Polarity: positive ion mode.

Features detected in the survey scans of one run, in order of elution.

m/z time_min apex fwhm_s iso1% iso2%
286.898 15.31 1.5e1 4 - -
542.184 15.31 1.4e1 5 - -
704.657 15.31 1.4e1 6 - -
685.589 15.31 1.3e1 5 - -
674.616 15.32 3.0e1 12 - -
565.505 15.32 2.6e1 6 - -
593.234 15.32 2.5e1 4 - -
642.567 15.32 2.4e1 6 - -
700.597 15.32 1.5e1 5 - -
510.475 15.33 4.9e1 15 - -
637.605 15.33 2.6e1 8 - -
698.614 15.33 2.0e1 10 - -
544.444 15.33 1.7e1 4 - -
927.165 15.33 1.6e1 6 - -
522.473 15.34 4.6e1 16 - -
539.508 15.34 3.2e1 14 - -
614.534 15.34 3.0e1 13 - -
686.611 15.34 2.3e1 7 - -
102.134 15.34 1.8e1 14 - -
450.345 15.34 1.8e1 4 - -
696.605 15.34 1.7e1 5 - -
469.432 15.34 1.1e1 4 - -
338.333 15.34 1.1e1 3 - -
472.302 15.34 7.1e0 5 - -
536.492 15.35 5.2e1 9 - -
548.493 15.35 4.6e1 5 - -
664.626 15.35 3.1e1 11 - -
532.456 15.35 2.8e1 8 - -
313.892 15.35 1.8e1 5 - -
586.493 15.36 3.1e1 5 - -
577.508 15.36 2.5e1 4 - -
672.582 15.36 2.1e1 5 - -
468.438 15.36 2.0e1 5 - -
613.514 15.36 1.7e1 6 - -
679.641 15.36 1.6e1 3 - -
185.993 15.36 1.3e1 5 - -
557.540 15.36 1.2e1 6 - -
562.493 15.37 5.6e1 4 - -
534.466 15.37 4.5e1 7 - -
636.601 15.37 4.1e1 4 - -
245.881 15.37 3.4e1 3 - -
646.589 15.37 3.3e1 5 - -
651.607 15.37 2.3e1 6 - -
659.590 15.37 2.0e1 4 - -
570.563 15.37 1.6e1 3 - -
102.095 15.37 1.3e1 4 - -
493.219 15.37 1.0e1 5 - -
622.591 15.37 5.4e1 5 - -
526.495 15.37 4.0e1 4 - -
662.607 15.37 3.8e1 5 - -
596.581 15.37 3.7e1 4 - -
553.508 15.37 2.8e1 5 - -
561.479 15.37 2.7e1 7 - -
603.522 15.37 2.3e1 9 - -
624.588 15.38 3.8e1 5 - -
101.015 15.38 3.5e1 41 - -
635.595 15.38 2.9e1 6 - -
499.483 15.38 1.1e1 7 - -
540.514 15.39 4.5e1 4 - -
660.588 15.39 3.3e1 6 - -
453.767 15.39 3.0e1 7 - -
537.495 15.39 2.6e1 3 - -
614.526 15.39 2.5e1 5 - -
555.535 15.39 2.2e1 9 - -
149.030 15.39 1.1e1 3 - -
590.530 15.40 5.0e1 17 - -
636.588 15.40 4.4e1 4 - -
610.589 15.40 4.0e1 3 - -
628.539 15.40 2.3e1 3 - -
714.625 15.40 1.5e1 6 - -
598.603 15.40 1.4e1 3 - -
703.654 15.40 1.4e1 5 - -
513.488 15.40 1.4e1 8 - -
648.598 15.41 5.2e1 17 - -
574.503 15.41 4.2e1 7 - -
621.570 15.41 3.7e1 6 - -
494.438 15.41 2.9e1 4 - -
138.980 15.41 2.9e1 12 - -
146.982 15.41 2.5e1 6 - -
102.512 15.41 1.1e1 6 - -
524.491 15.42 5.7e1 13 - -
608.568 15.42 5.4e1 10 - -
383.264 15.42 4.6e1 9 - -
662.629 15.42 3.9e1 5 - -
542.525 15.42 2.3e1 4 - -
636.610 15.42 4.3e1 4 - -
602.528 15.42 4.2e1 8 - -
551.503 15.42 3.1e1 5 - -
963.557 15.42 1.9e1 3 - -
542.181 15.42 1.1e1 4 - -
638.615 15.43 3.7e1 11 - -
688.619 15.43 2.9e1 4 - -
600.513 15.43 2.8e1 11 - -
598.563 15.43 2.8e1 4 - -
492.425 15.43 1.8e1 8 - -
314.262 15.43 1.7e1 6 - -
338.337 15.43 1.4e1 7 - -
182.189 15.43 1.1e1 8 - -
526.505 15.44 3.8e1 3 - -
165.992 15.44 3.6e1 10 - -
546.474 15.44 3.5e1 7 - -
591.538 15.44 2.8e1 6 - -
514.499 15.44 2.3e1 3 - -
718.672 15.44 1.7e1 3 - -
568.544 15.45 4.9e1 9 - -
145.956 15.45 4.6e1 8 - -
567.531 15.45 3.2e1 11 - -
558.473 15.45 2.8e1 6 - -
633.579 15.45 2.4e1 7 - -
453.759 15.45 2.2e1 10 - -
470.441 15.45 1.7e1 8 - -
629.551 15.45 1.3e1 4 - -
306.886 15.45 8.2e0 5 - -
596.571 15.46 5.2e1 8 - -
522.468 15.46 5.1e1 13 - -
577.526 15.46 2.9e1 9 - -
413.251 15.46 2.7e1 3 - -
675.609 15.46 2.0e1 3 - -
100.968 15.46 1.6e1 5 - -
627.511 15.46 1.4e1 8 - -
100.019 15.47 4.5e1 8 - -
601.514 15.47 2.0e1 5 - -
689.634 15.47 2.0e1 5 - -
679.649 15.47 1.8e1 8 - -
529.225 15.47 1.7e1 4 - -
466.425 15.47 1.4e1 5 - -
526.499 15.48 4.8e1 10 - -
607.557 15.48 3.3e1 9 - -
529.218 15.48 3.1e1 4 - -
511.473 15.48 2.5e1 4 - -
113.516 15.48 1.5e1 2 - -
142.994 15.48 4.1e1 27 - -
600.523 15.48 3.6e1 4 - -
560.485 15.48 3.4e1 4 - -
658.574 15.48 3.1e1 4 68 -
626.608 15.48 2.0e1 7 - -
530.450 15.48 1.6e1 5 - -
624.595 15.49 4.7e1 10 - -
636.610 15.49 4.7e1 4 - -
512.484 15.49 3.6e1 3 - -
633.563 15.49 2.9e1 4 - -
549.490 15.49 2.0e1 3 - -
671.576 15.49 1.8e1 5 - -
559.463 15.49 1.8e1 7 - -
117.961 15.49 1.6e1 3 - -
483.450 15.49 1.2e1 8 - -
144.987 15.50 5.6e1 18 - -
690.641 15.50 3.2e1 4 - -
615.519 15.50 2.1e1 4 - -
301.133 15.50 1.5e1 6 - -
524.485 15.51 5.9e1 3 - -
588.511 15.51 4.4e1 7 - -
510.467 15.51 4.3e1 3 - -
676.617 15.51 3.8e1 6 - -
553.523 15.51 3.5e1 8 - -
223.986 15.51 3.1e1 7 - -
570.560 15.51 2.4e1 4 - -
651.630 15.51 2.3e1 3 - -
138.987 15.51 2.0e1 4 - -
521.462 15.51 1.6e1 5 - -
705.447 15.51 1.0e1 4 - -
444.431 15.51 7.1e0 5 - -
548.481 15.52 5.0e1 4 - -
692.639 15.52 2.8e1 4 - -
561.485 15.52 2.3e1 6 - -
486.466 15.52 1.2e1 3 - -
579.525 15.53 3.6e1 5 - -
546.472 15.53 3.4e1 9 - -
647.580 15.53 3.1e1 4 - -
688.630 15.53 2.9e1 5 - -
603.520 15.53 2.3e1 4 - -
504.426 15.53 2.0e1 7 - -
694.643 15.53 1.9e1 6 - -
508.456 15.53 4.2e1 29 - -
574.507 15.53 4.1e1 5 - -
631.564 15.53 3.2e1 10 - -
520.456 15.53 3.1e1 7 - -
708.662 15.53 2.5e1 2 - -
677.630 15.53 2.3e1 6 - -
715.145 15.53 1.5e1 5 - -
619.406 15.53 8.7e0 4 - -
650.608 15.54 4.6e1 8 - -
138.979 15.54 2.1e1 3 - -
182.192 15.54 1.4e1 5 - -
732.697 15.54 1.0e1 3 - -
182.962 15.55 4.4e1 11 - -
644.560 15.55 3.5e1 5 - -
670.585 15.55 2.5e1 10 - -
480.428 15.55 1.7e1 4 - -
226.946 15.55 8.1e0 8 - -
581.555 15.56 3.6e1 6 - -
537.496 15.56 3.0e1 5 - -
170.094 15.56 9.1e0 7 - -
634.578 15.57 5.9e1 14 53 -
619.562 15.57 3.3e1 4 - -
549.482 15.57 3.2e1 3 - -
511.470 15.57 2.7e1 7 - -
703.637 15.57 2.4e1 7 - -
631.550 15.57 2.3e1 4 - -
547.471 15.57 1.9e1 5 - -
664.617 15.58 3.9e1 6 - -
532.463 15.58 3.0e1 4 - -
642.550 15.58 3.0e1 3 - -
716.639 15.58 2.1e1 4 - -
523.464 15.58 1.9e1 6 - -
100.963 15.58 1.7e1 6 - -
614.528 15.59 3.8e1 6 - -
577.520 15.59 3.8e1 7 - -
506.440 15.59 3.3e1 13 - -
535.465 15.59 2.5e1 4 - -
587.502 15.59 2.1e1 5 - -
244.882 15.59 1.2e1 5 - -
522.476 15.59 4.9e1 6 - -
616.536 15.59 4.4e1 10 - -
632.556 15.59 3.6e1 4 - -
672.605 15.59 3.3e1 10 - -
647.588 15.59 3.0e1 8 - -
656.554 15.59 2.8e1 5 - -
927.158 15.59 2.1e1 5 - -
500.491 15.59 1.9e1 9 - -
679.638 15.59 1.6e1 6 - -
588.517 15.60 5.0e1 12 - -
186.980 15.60 4.5e1 15 - -
534.479 15.60 4.5e1 3 - -
638.621 15.60 4.4e1 4 - -
567.531 15.60 3.5e1 5 - -
645.571 15.60 2.8e1 4 - -
110.022 15.60 1.3e1 6 - -
536.482 15.61 5.5e1 7 - -
602.524 15.61 4.9e1 8 - -
660.600 15.61 4.2e1 6 - -
567.540 15.61 3.7e1 5 - -
579.527 15.61 3.6e1 5 - -
632.562 15.62 5.5e1 4 - -
614.514 15.62 3.9e1 5 - -
223.986 15.62 3.6e1 4 - -
702.627 15.62 2.8e1 5 - -
115.973 15.62 2.6e1 3 - -
663.615 15.62 2.5e1 4 - -
701.629 15.62 2.2e1 4 - -
691.658 15.62 2.1e1 5 - -
515.348 15.62 2.0e1 7 - -
715.633 15.62 1.5e1 6 - -
716.163 15.62 1.3e1 6 - -
183.969 15.62 1.1e1 5 - -
384.257 15.62 9.7e0 3 - -
510.470 15.63 4.9e1 8 - -
243.881 15.63 4.7e1 3 - -
145.956 15.63 4.4e1 5 - -
635.600 15.63 3.1e1 5 - -
661.593 15.63 2.7e1 9 - -
617.375 15.63 2.2e1 4 - -
103.965 15.63 1.6e1 3 - -
621.391 15.63 1.4e1 4 - -
559.343 15.63 1.3e1 5 - -
636.600 15.64 6.0e1 15 - -
568.544 15.64 5.5e1 7 - -
537.484 15.64 3.6e1 23 - -
482.442 15.64 2.4e1 17 - -
486.236 15.64 2.0e1 6 - -
528.525 15.64 2.0e1 9 - -
583.557 15.64 1.8e1 3 - -
536.492 15.64 5.5e1 5 - -
658.583 15.64 4.6e1 7 - -
600.520 15.64 3.6e1 8 - -
165.994 15.64 2.2e1 12 - -
601.513 15.64 2.0e1 4 - -
683.556 15.64 1.5e1 3 - -
136.030 15.64 1.3e1 6 - -
110.025 15.64 1.3e1 4 - -
697.579 15.64 1.2e1 5 - -
911.469 15.64 1.2e1 6 - -
649.599 15.65 4.2e1 6 - -
551.502 15.65 3.4e1 4 - -
624.606 15.66 5.0e1 7 - -
595.560 15.66 3.4e1 6 - -
603.515 15.66 2.8e1 7 - -
284.898 15.66 2.5e1 3 - -
544.459 15.66 2.5e1 4 - -
149.025 15.66 1.2e1 8 - -
596.568 15.67 5.8e1 11 - -
630.556 15.67 5.0e1 15 - -
565.506 15.67 4.4e1 6 - -
338.331 15.67 4.3e1 11 - -
619.559 15.67 4.2e1 5 - -
609.583 15.67 3.6e1 6 - -
145.961 15.67 3.5e1 4 - -
628.538 15.67 3.3e1 7 - -
532.447 15.67 2.8e1 6 - -
684.608 15.67 2.6e1 5 - -
471.310 15.67 2.4e1 6 - -
492.417 15.67 2.0e1 8 - -
407.315 15.67 1.5e1 7 - -
522.472 15.68 4.8e1 8 - -
574.503 15.68 4.0e1 3 - -
652.593 15.68 3.9e1 5 - -
572.480 15.68 3.2e1 15 - -
115.969 15.68 2.8e1 6 - -
659.599 15.68 2.7e1 5 - -
639.614 15.68 2.3e1 4 - -
645.575 15.68 2.2e1 7 - -
507.240 15.69 5.1e1 4 - -
512.485 15.69 4.1e1 12 - -
561.489 15.69 2.8e1 10 - -
617.394 15.69 2.3e1 4 - -
732.665 15.69 1.8e1 5 - -
643.557 15.69 1.5e1 5 - -
574.491 15.69 5.1e1 15 - -
662.609 15.69 5.0e1 18 - -
496.453 15.69 4.4e1 8 - -
579.539 15.69 4.3e1 3 - -
575.504 15.69 3.2e1 9 - -
703.619 15.69 2.6e1 4 - -
756.681 15.69 1.6e1 6 - -
630.544 15.70 5.1e1 5 - -
674.622 15.70 3.7e1 6 - -
652.635 15.70 3.3e1 7 - -
575.481 15.70 2.8e1 5 - -
215.123 15.70 1.5e1 4 - -
651.607 15.71 3.6e1 4 - -
623.577 15.71 3.4e1 4 - -
541.517 15.71 2.7e1 7 - -
680.663 15.71 2.6e1 3 - -
466.410 15.71 1.7e1 3 - -
136.025 15.71 1.0e1 4 - -
526.505 15.72 4.9e1 8 - -
553.513 15.72 4.4e1 9 - -
565.518 15.72 4.4e1 9 - -
688.625 15.72 4.1e1 12 - -
529.350 15.72 3.6e1 4 - -
635.583 15.72 3.1e1 6 - -
673.613 15.72 2.2e1 10 - -
720.693 15.72 2.1e1 5 - -
480.412 15.72 1.9e1 4 - -
744.660 15.72 1.1e1 2 - -
633.568 15.73 3.7e1 4 - -
670.572 15.73 3.3e1 4 - -
549.490 15.73 2.6e1 8 - -
484.462 15.73 2.4e1 5 - -
712.620 15.73 2.3e1 10 - -
497.461 15.73 1.3e1 5 - -
660.596 15.74 4.5e1 6 - -
586.494 15.74 3.9e1 11 - -
631.567 15.74 3.6e1 4 - -
568.418 15.74 2.5e1 6 - -
726.640 15.74 2.2e1 3 - -
284.907 15.74 2.0e1 7 - -
512.495 15.75 4.8e1 9 - -
510.476 15.75 4.5e1 6 - -
182.963 15.75 4.4e1 13 - -
113.021 15.75 4.3e1 16 - -
605.542 15.75 4.3e1 5 - -
528.512 15.75 2.7e1 9 - -
569.549 15.75 2.4e1 4 - -
595.553 15.75 4.7e1 8 - -
577.514 15.75 4.1e1 6 - -
684.593 15.75 3.1e1 6 - -
146.982 15.75 2.9e1 7 - -
928.191 15.75 1.2e1 4 - -
490.406 15.75 1.0e1 4 - -
648.597 15.76 5.9e1 12 - -
638.608 15.76 4.7e1 8 - -
609.569 15.76 4.3e1 9 - -
600.516 15.76 3.7e1 4 - -
642.540 15.76 3.7e1 5 - -
598.585 15.76 3.5e1 12 - -
928.166 15.76 1.3e1 4 - -
614.519 15.77 4.0e1 6 - -
612.603 15.77 2.7e1 5 - -
687.599 15.77 2.1e1 6 - -
103.959 15.77 1.5e1 4 - -
560.486 15.78 4.3e1 9 - -
663.613 15.78 3.0e1 6 - -
563.505 15.78 2.7e1 4 - -
492.419 15.78 2.2e1 4 - -
136.028 15.78 1.5e1 5 - -
593.545 15.79 5.0e1 11 - -
529.339 15.79 4.2e1 2 - -
677.607 15.79 3.3e1 4 - -
702.640 15.79 2.9e1 5 - -
583.549 15.79 2.8e1 5 - -
524.375 15.79 1.9e1 3 - -
115.974 15.79 1.6e1 5 - -
579.535 15.80 4.5e1 4 - -
588.516 15.80 4.4e1 2 - -
631.552 15.80 3.2e1 4 - -
642.557 15.80 3.1e1 6 - -
534.470 15.80 5.7e1 14 - -
607.550 15.80 4.7e1 10 - -
510.472 15.80 4.5e1 9 - -
619.559 15.80 4.3e1 8 - -
223.985 15.80 2.7e1 4 - -
685.606 15.80 2.0e1 10 - -
627.515 15.80 1.6e1 5 - -
602.529 15.81 5.7e1 10 - -
658.575 15.81 3.8e1 10 - -
494.431 15.81 2.6e1 7 - -
486.463 15.81 1.8e1 8 - -
470.443 15.81 1.8e1 3 - -
497.451 15.81 1.5e1 4 - -
